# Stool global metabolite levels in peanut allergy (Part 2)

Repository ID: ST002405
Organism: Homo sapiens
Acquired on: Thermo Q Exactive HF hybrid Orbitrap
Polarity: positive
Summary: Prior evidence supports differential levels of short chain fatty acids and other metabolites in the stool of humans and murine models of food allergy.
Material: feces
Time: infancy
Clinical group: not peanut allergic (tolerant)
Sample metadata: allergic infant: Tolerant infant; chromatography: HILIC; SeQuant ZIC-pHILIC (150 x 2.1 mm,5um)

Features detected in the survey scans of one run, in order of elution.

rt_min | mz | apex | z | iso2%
9.89 | 139.018 | 2.9e5 | - | -
9.89 | 146.095 | 2.6e5 | - | -
9.89 | 89.108 | 2.5e5 | - | -
9.89 | 101.060 | 2.0e5 | - | -
9.89 | 279.120 | 1.8e5 | - | -
9.89 | 160.159 | 1.5e5 | - | -
9.91 | 203.052 | 5.6e5 | - | -
9.91 | 87.044 | 4.9e5 | - | -
9.91 | 145.106 | 3.1e5 | - | -
9.91 | 234.078 | 3.1e5 | - | -
9.91 | 168.593 | 2.9e5 | - | -
9.91 | 160.167 | 2.6e5 | - | -
9.91 | 361.200 | 2.5e5 | 1 | -
9.91 | 279.117 | 2.4e5 | - | -
9.91 | 223.101 | 2.3e5 | - | -
9.91 | 107.877 | 1.0e5 | - | -
9.94 | 146.098 | 5.7e5 | - | -
9.94 | 146.088 | 5.0e5 | - | -
9.94 | 160.113 | 3.7e5 | - | -
9.94 | 160.154 | 3.5e5 | - | -
9.94 | 163.133 | 2.9e5 | - | -
9.94 | 171.150 | 2.6e5 | - | -
9.94 | 128.071 | 2.6e5 | - | -
9.94 | 143.082 | 2.0e5 | - | -
9.94 | 348.176 | 1.7e5 | - | -
9.94 | 70.691 | 1.7e5 | - | -
9.94 | 269.040 | 1.1e5 | - | -
9.94 | 160.105 | 1.0e5 | - | -
9.94 | 145.875 | 9.7e4 | - | -
9.96 | 159.652 | 5.9e5 | - | -
9.96 | 145.700 | 5.3e5 | - | -
9.96 | 220.119 | 4.9e5 | - | -
9.96 | 146.537 | 4.4e5 | - | -
9.96 | 361.197 | 3.6e5 | - | -
9.96 | 190.071 | 3.6e5 | - | -
9.96 | 160.614 | 3.4e5 | - | -
9.96 | 145.731 | 3.1e5 | - | -
9.96 | 177.095 | 3.1e5 | - | -
9.96 | 159.654 | 3.0e5 | - | -
9.96 | 248.112 | 2.9e5 | - | -
9.96 | 347.093 | 2.6e5 | - | -
9.96 | 233.112 | 2.4e5 | - | -
9.96 | 375.224 | 2.3e5 | - | -
9.96 | 300.338 | 2.1e5 | - | -
9.96 | 159.690 | 2.1e5 | - | -
9.99 | 146.181 | 5.6e5 | - | -
9.99 | 160.616 | 5.1e5 | - | -
9.99 | 160.206 | 3.8e5 | - | -
9.99 | 374.240 | 3.1e5 | - | -
10.02 | 203.103 | 4.5e5 | - | -
10.02 | 234.108 | 3.9e5 | - | -
10.02 | 197.090 | 3.9e5 | - | -
10.02 | 279.102 | 3.3e5 | - | -
10.02 | 233.114 | 3.2e5 | - | -
10.02 | 347.230 | 3.1e5 | - | -
10.02 | 347.227 | 3.0e5 | - | -
10.02 | 333.190 | 2.3e5 | - | -
10.02 | 384.152 | 2.1e5 | - | -
10.02 | 243.145 | 2.0e5 | - | -
10.02 | 246.098 | 1.3e5 | - | -
10.04 | 149.027 | 4.9e5 | - | -
10.04 | 128.071 | 3.6e5 | - | -
10.04 | 164.067 | 3.2e5 | - | -
10.04 | 198.097 | 3.1e5 | - | -
10.04 | 169.097 | 2.8e5 | - | -
10.04 | 384.148 | 2.4e5 | - | -
10.04 | 101.060 | 2.1e5 | - | -
10.04 | 349.110 | 1.6e5 | - | -
10.04 | 77.940 | 1.2e5 | - | -
10.07 | 172.067 | 3.7e5 | - | -
10.07 | 114.092 | 3.4e5 | - | -
10.07 | 147.023 | 3.1e5 | - | -
10.07 | 163.133 | 2.4e5 | - | -
10.07 | 152.129 | 2.4e5 | - | -
10.07 | 170.093 | 2.3e5 | - | -
10.07 | 214.092 | 2.2e5 | - | -
10.07 | 342.138 | 2.2e5 | - | -
10.07 | 191.110 | 2.0e5 | - | -
10.07 | 219.134 | 2.0e5 | - | -
10.07 | 333.194 | 1.9e5 | - | -
10.07 | 166.092 | 1.7e5 | - | -
10.07 | 278.124 | 1.7e5 | - | -
10.07 | 275.123 | 1.5e5 | - | -
10.07 | 327.130 | 1.4e5 | - | -
10.07 | 146.186 | 1.3e5 | - | -
10.07 | 273.108 | 1.2e5 | - | -
10.07 | 163.060 | 1.2e5 | - | -
10.10 | 204.098 | 5.3e5 | - | -
10.10 | 275.189 | 2.8e5 | - | -
10.10 | 166.014 | 1.7e5 | - | -
10.10 | 85.029 | 1.3e5 | - | -
10.10 | 299.133 | 1.3e5 | - | -
10.10 | 158.093 | 1.1e5 | - | -
10.10 | 352.158 | 1.1e5 | - | -
10.10 | 196.058 | 1.0e5 | - | -
10.10 | 175.066 | 1.0e5 | - | -
10.12 | 128.071 | 3.4e5 | - | -
10.12 | 219.097 | 3.3e5 | - | -
10.12 | 180.087 | 3.1e5 | - | -
10.12 | 104.052 | 2.8e5 | - | -
10.12 | 206.138 | 2.1e5 | - | -
10.12 | 130.159 | 1.8e5 | - | -
10.12 | 89.035 | 1.8e5 | - | -
10.12 | 137.598 | 1.7e5 | - | -
10.12 | 70.066 | 1.6e5 | - | -
10.12 | 294.117 | 1.5e5 | - | -
10.12 | 248.125 | 1.5e5 | - | -
10.12 | 294.119 | 1.4e5 | - | -
10.12 | 305.133 | 1.1e5 | - | -
10.12 | 299.136 | 1.0e5 | - | -
10.14 | 275.136 | 3.0e5 | - | -
10.14 | 291.117 | 1.5e5 | - | -
10.14 | 185.053 | 1.2e5 | - | -
10.14 | 97.029 | 1.0e5 | - | -
10.16 | 234.109 | 5.4e5 | - | -
10.16 | 190.144 | 3.2e5 | - | -
10.16 | 206.140 | 2.3e5 | - | -
10.16 | 247.111 | 2.3e5 | - | -
10.16 | 203.104 | 1.8e5 | - | -
10.16 | 112.040 | 1.6e5 | - | -
10.16 | 264.106 | 1.5e5 | - | -
10.16 | 256.090 | 1.4e5 | - | -
10.16 | 320.153 | 1.2e5 | - | -
10.16 | 143.082 | 1.2e5 | - | -
10.16 | 135.056 | 1.2e5 | - | -
10.16 | 275.125 | 1.2e5 | - | -
10.16 | 286.127 | 1.1e5 | - | -
10.16 | 155.071 | 1.0e5 | - | -
10.19 | 219.099 | 2.7e5 | - | -
10.19 | 298.112 | 2.3e5 | - | -
10.19 | 291.120 | 1.4e5 | - | -
10.19 | 185.054 | 1.3e5 | - | -
10.19 | 264.109 | 1.2e5 | - | -
10.19 | 272.112 | 1.1e5 | - | -
10.19 | 194.103 | 1.1e5 | - | -
10.19 | 205.090 | 1.1e5 | - | -
10.19 | 361.221 | 1.0e5 | - | -
10.19 | 283.121 | 1.0e5 | - | -
10.19 | 152.071 | 1.0e5 | - | -
10.19 | 362.146 | 1.0e5 | - | -
10.21 | 204.099 | 3.2e5 | - | -
10.21 | 224.112 | 3.1e5 | - | -
10.21 | 261.107 | 2.4e5 | - | -
10.21 | 216.087 | 1.9e5 | - | -
10.21 | 166.087 | 1.6e5 | - | -
10.21 | 247.186 | 1.5e5 | - | -
10.21 | 286.130 | 1.3e5 | - | -
10.21 | 232.119 | 1.1e5 | - | -
10.21 | 274.093 | 9.8e4 | - | -
10.23 | 275.134 | 3.2e5 | - | -
10.23 | 362.142 | 1.0e5 | - | -
10.23 | 200.103 | 1.0e5 | - | -
10.25 | 72.082 | 3.2e5 | - | -
10.25 | 104.090 | 2.0e5 | - | -
10.25 | 130.050 | 1.9e5 | - | -
10.25 | 216.086 | 1.6e5 | - | -
10.25 | 141.066 | 1.5e5 | - | -
10.25 | 261.109 | 1.5e5 | - | -
10.25 | 290.169 | 1.1e5 | - | -
10.27 | 258.096 | 3.1e5 | 1 | -
10.27 | 192.124 | 2.9e5 | - | -
10.27 | 298.115 | 2.2e5 | - | -
10.27 | 402.102 | 1.4e5 | - | -
10.27 | 423.081 | 1.1e5 | - | -
10.27 | 112.040 | 9.9e4 | - | -
10.29 | 258.219 | 4.0e5 | 1 | -
10.29 | 214.072 | 1.1e5 | - | -
10.29 | 274.090 | 9.7e4 | - | -
10.31 | 258.217 | 4.4e5 | 1 | -
10.31 | 157.089 | 2.8e5 | - | -
10.31 | 130.050 | 2.1e5 | - | -
10.31 | 315.157 | 1.4e5 | - | -
10.31 | 123.595 | 1.4e5 | - | -
10.33 | 258.098 | 5.6e5 | 1 | -
10.33 | 248.131 | 3.2e5 | - | -
10.33 | 204.143 | 2.9e5 | - | -
10.33 | 169.097 | 2.3e5 | - | -
10.33 | 229.118 | 1.8e5 | - | -
10.33 | 201.627 | 1.6e5 | - | -
10.33 | 209.127 | 1.0e5 | - | -
10.33 | 315.153 | 1.0e5 | - | -
10.33 | 232.083 | 9.8e4 | - | -
10.36 | 231.098 | 2.2e5 | 1 | -
10.36 | 130.160 | 2.1e5 | - | -
10.36 | 269.112 | 2.0e5 | - | -
10.36 | 229.119 | 2.0e5 | - | -
10.36 | 256.091 | 1.3e5 | - | -
10.36 | 312.168 | 1.2e5 | - | -
10.36 | 230.113 | 1.2e5 | - | -
10.36 | 312.165 | 1.1e5 | - | -
10.38 | 135.102 | 6.0e5 | - | -
10.38 | 216.099 | 1.4e5 | - | -
10.38 | 230.115 | 1.3e5 | - | -
10.40 | 269.109 | 1.6e5 | - | -
10.42 | 123.041 | 2.4e5 | - | -
10.42 | 365.180 | 2.2e5 | 1 | -
10.42 | 208.117 | 1.3e5 | - | -
10.45 | 183.087 | 5.6e5 | - | -
10.45 | 177.088 | 4.6e5 | - | -
10.45 | 114.056 | 3.3e5 | - | -
10.45 | 208.119 | 1.7e5 | - | -
10.45 | 287.125 | 1.6e5 | - | -
10.45 | 287.122 | 1.5e5 | - | -
10.45 | 318.128 | 1.3e5 | - | -
10.45 | 200.092 | 1.2e5 | - | -
10.45 | 102.056 | 9.8e4 | - | -
10.47 | 144.066 | 3.4e5 | - | -
10.49 | 310.115 | 2.8e5 | - | -
10.49 | 303.067 | 1.0e5 | - | -
10.51 | 193.082 | 3.7e5 | - | -
10.51 | 139.018 | 3.7e5 | - | -
10.51 | 365.184 | 2.2e5 | 1 | -
10.51 | 189.088 | 1.9e5 | - | -
10.51 | 310.112 | 1.7e5 | - | -
10.51 | 88.076 | 1.0e5 | - | -
10.53 | 171.113 | 4.1e5 | - | -
10.53 | 220.119 | 2.8e5 | - | -
10.53 | 210.098 | 2.3e5 | - | -
10.53 | 342.164 | 1.4e5 | - | -
10.56 | 228.108 | 6.2e5 | - | -
10.56 | 346.198 | 4.8e5 | 1 | -
10.56 | 104.052 | 1.8e5 | - | -
10.56 | 342.168 | 1.2e5 | - | -
10.56 | 171.066 | 1.1e5 | - | -
10.59 | 143.082 | 1.3e5 | - | -
10.59 | 374.238 | 1.2e5 | - | -
10.59 | 202.108 | 1.1e5 | - | -
10.59 | 303.201 | 1.1e5 | - | -
10.61 | 86.061 | 6.5e5 | - | -
10.61 | 234.134 | 4.7e5 | 1 | -
10.61 | 121.069 | 2.3e5 | - | -
10.61 | 176.128 | 1.1e5 | - | -
10.63 | 346.196 | 5.2e5 | 1 | -
10.63 | 144.983 | 4.2e5 | - | -
10.63 | 153.041 | 2.3e5 | - | -
10.63 | 130.087 | 1.8e5 | - | -
10.63 | 123.041 | 1.7e5 | - | -
10.63 | 256.101 | 1.5e5 | - | -
10.63 | 147.077 | 1.4e5 | - | -
10.63 | 173.093 | 1.1e5 | - | -
10.66 | 173.580 | 3.2e5 | - | -
10.66 | 239.140 | 3.0e5 | 1 | -
10.66 | 202.069 | 2.5e5 | - | -
10.66 | 104.090 | 1.8e5 | - | -
10.66 | 306.120 | 1.3e5 | - | -
10.66 | 104.052 | 1.3e5 | - | -
10.66 | 606.186 | 1.2e5 | - | -
10.68 | 72.082 | 4.7e5 | - | -
10.68 | 234.097 | 3.4e5 | 1 | -
10.68 | 229.156 | 2.7e5 | - | -
10.68 | 146.113 | 2.4e5 | - | -
10.68 | 239.138 | 2.4e5 | 1 | -
10.68 | 174.088 | 2.3e5 | - | -
10.68 | 225.121 | 2.2e5 | - | -
10.68 | 333.215 | 1.7e5 | - | -
10.68 | 256.104 | 1.5e5 | - | -
10.68 | 240.088 | 1.3e5 | - | -
10.70 | 225.122 | 1.9e5 | - | -
10.70 | 227.101 | 1.7e5 | - | -
10.70 | 374.242 | 1.3e5 | - | -
10.70 | 259.127 | 1.3e5 | - | -
10.73 | 270.182 | 4.9e5 | 1 | -
10.73 | 190.072 | 3.5e5 | - | -
10.73 | 187.108 | 2.1e5 | - | -
10.73 | 259.130 | 1.9e5 | - | -
10.73 | 220.119 | 1.3e5 | - | -
10.73 | 141.066 | 1.1e5 | - | -
10.73 | 130.087 | 1.1e5 | - | -
10.76 | 274.186 | 5.7e5 | 1 | -
10.76 | 150.059 | 5.1e5 | - | -
10.76 | 234.077 | 5.0e5 | 1 | -
10.76 | 270.180 | 4.4e5 | 1 | -
10.76 | 100.076 | 3.8e5 | - | -
10.76 | 220.093 | 1.8e5 | - | -
10.76 | 333.211 | 1.8e5 | - | -
10.76 | 228.099 | 1.7e5 | - | -
10.76 | 145.050 | 1.4e5 | - | -
10.76 | 272.125 | 1.2e5 | - | -
10.76 | 326.143 | 1.1e5 | - | -
10.76 | 309.130 | 1.1e5 | - | -
10.76 | 202.107 | 1.1e5 | - | -
10.78 | 150.076 | 4.6e5 | - | -
10.78 | 190.071 | 4.3e5 | - | -
10.78 | 244.079 | 4.1e5 | 1 | -
10.78 | 406.134 | 4.0e5 | 1 | -
10.78 | 406.130 | 3.9e5 | - | -
10.78 | 308.132 | 3.7e5 | 1 | -
10.78 | 338.180 | 3.2e5 | 1 | -
10.78 | 338.184 | 3.1e5 | 1 | -
10.78 | 208.081 | 2.8e5 | - | -
10.78 | 120.089 | 2.2e5 | - | -
10.78 | 360.226 | 2.2e5 | - | -
10.78 | 274.091 | 2.1e5 | - | -
10.78 | 290.172 | 1.8e5 | - | -
10.78 | 105.043 | 1.7e5 | - | -
10.78 | 157.097 | 1.6e5 | - | -
10.78 | 290.169 | 1.6e5 | - | -
10.78 | 263.075 | 1.4e5 | - | -
10.78 | 133.032 | 1.3e5 | - | -
10.78 | 90.092 | 1.1e5 | - | -
10.78 | 240.085 | 1.0e5 | - | -
10.81 | 251.131 | 5.2e5 | 1 | -
10.81 | 274.188 | 5.1e5 | 1 | -
10.81 | 218.103 | 4.1e5 | 1 | -
10.81 | 120.042 | 3.4e5 | - | -
10.81 | 286.138 | 3.0e5 | - | -
10.81 | 169.098 | 2.7e5 | - | -
10.81 | 214.092 | 2.1e5 | - | -
10.81 | 146.981 | 1.8e5 | - | -
10.81 | 206.103 | 1.8e5 | - | -
10.81 | 272.122 | 1.7e5 | - | -
10.81 | 227.102 | 1.6e5 | - | -
10.81 | 263.072 | 1.5e5 | - | -
10.81 | 173.580 | 1.5e5 | - | -
10.81 | 349.109 | 1.4e5 | - | -
10.81 | 309.127 | 1.0e5 | - | -
10.81 | 306.086 | 1.0e5 | - | -
10.81 | 338.146 | 1.0e5 | - | -
10.81 | 140.071 | 9.6e4 | - | -
10.83 | 120.042 | 4.3e5 | - | -
10.83 | 208.082 | 2.0e5 | - | -
10.83 | 85.029 | 1.4e5 | - | -
10.85 | 231.097 | 2.6e5 | - | -
10.85 | 202.070 | 2.0e5 | - | -
10.85 | 247.183 | 1.2e5 | - | -
10.85 | 127.039 | 1.0e5 | - | -
10.88 | 146.118 | 5.6e5 | - | -
10.88 | 266.124 | 5.2e5 | - | -
10.88 | 156.042 | 4.8e5 | - | -
10.88 | 224.114 | 4.6e5 | - | -
10.88 | 286.141 | 3.3e5 | - | -
10.88 | 213.099 | 3.1e5 | - | -
10.88 | 231.099 | 2.9e5 | - | -
10.88 | 360.222 | 2.8e5 | - | -
10.88 | 218.102 | 2.7e5 | 1 | -
10.88 | 150.059 | 2.6e5 | - | -
10.88 | 300.130 | 2.6e5 | - | -
10.88 | 232.118 | 2.1e5 | - | -
10.88 | 148.097 | 1.9e5 | - | -
10.88 | 234.135 | 1.7e5 | - | -
10.88 | 293.169 | 1.7e5 | - | -
10.88 | 185.165 | 1.6e5 | - | -
10.88 | 231.146 | 1.6e5 | - | -
10.88 | 145.050 | 1.5e5 | - | -
10.88 | 186.076 | 1.4e5 | - | -
10.88 | 97.029 | 1.3e5 | - | -
10.88 | 202.228 | 1.2e5 | - | -
10.88 | 283.040 | 1.0e5 | - | -
10.88 | 251.124 | 9.9e4 | - | -
10.88 | 223.100 | 9.6e4 | - | -
10.90 | 252.109 | 5.2e5 | - | -
10.90 | 308.135 | 3.2e5 | - | -
10.90 | 310.174 | 3.2e5 | 1 | -
10.90 | 161.092 | 2.7e5 | - | -
10.90 | 140.071 | 2.2e5 | - | -
10.90 | 139.018 | 2.0e5 | - | -
10.90 | 177.598 | 2.0e5 | - | -
10.90 | 375.225 | 1.9e5 | - | -
10.90 | 293.172 | 1.8e5 | - | -
10.90 | 312.130 | 1.7e5 | - | -
10.90 | 361.206 | 1.5e5 | - | -
10.90 | 277.088 | 9.7e4 | - | -
10.92 | 310.177 | 3.0e5 | 1 | -
10.92 | 146.050 | 2.2e5 | - | -
10.92 | 107.066 | 1.9e5 | - | -
10.92 | 223.107 | 1.6e5 | - | -
10.92 | 192.086 | 1.4e5 | - | -
10.92 | 146.981 | 1.4e5 | - | -
10.92 | 196.064 | 1.2e5 | - | -
10.92 | 209.091 | 1.2e5 | - | -
10.94 | 276.120 | 6.4e5 | - | -
10.94 | 118.080 | 5.9e5 | - | -
10.94 | 164.085 | 4.5e5 | - | -
10.94 | 203.140 | 4.4e5 | - | -
10.94 | 234.098 | 3.3e5 | - | -
10.94 | 132.038 | 2.4e5 | - | -
10.94 | 121.063 | 2.3e5 | - | -
10.94 | 375.222 | 2.2e5 | - | -
10.94 | 198.073 | 2.0e5 | - | -
10.94 | 171.150 | 1.8e5 | - | -
10.94 | 85.029 | 1.6e5 | - | -
10.94 | 223.109 | 1.6e5 | - | -
10.94 | 202.072 | 1.5e5 | - | -
10.94 | 301.149 | 1.4e5 | - | -
10.94 | 148.097 | 1.4e5 | - | -
10.94 | 231.144 | 1.2e5 | - | -
10.94 | 114.055 | 1.1e5 | - | -
10.94 | 112.087 | 1.1e5 | - | -
10.94 | 156.147 | 1.1e5 | - | -
10.94 | 119.754 | 1.1e5 | - | -
10.97 | 288.106 | 5.6e5 | 1 | -
10.97 | 230.132 | 5.1e5 | 1 | -
10.97 | 135.102 | 4.6e5 | - | -
10.97 | 300.127 | 2.9e5 | - | -
10.97 | 198.075 | 2.0e5 | - | -
10.97 | 277.141 | 1.9e5 | - | -
10.97 | 312.127 | 1.7e5 | - | -
10.97 | 199.101 | 1.7e5 | - | -
10.97 | 196.081 | 1.6e5 | - | -
10.97 | 209.093 | 1.4e5 | - | -
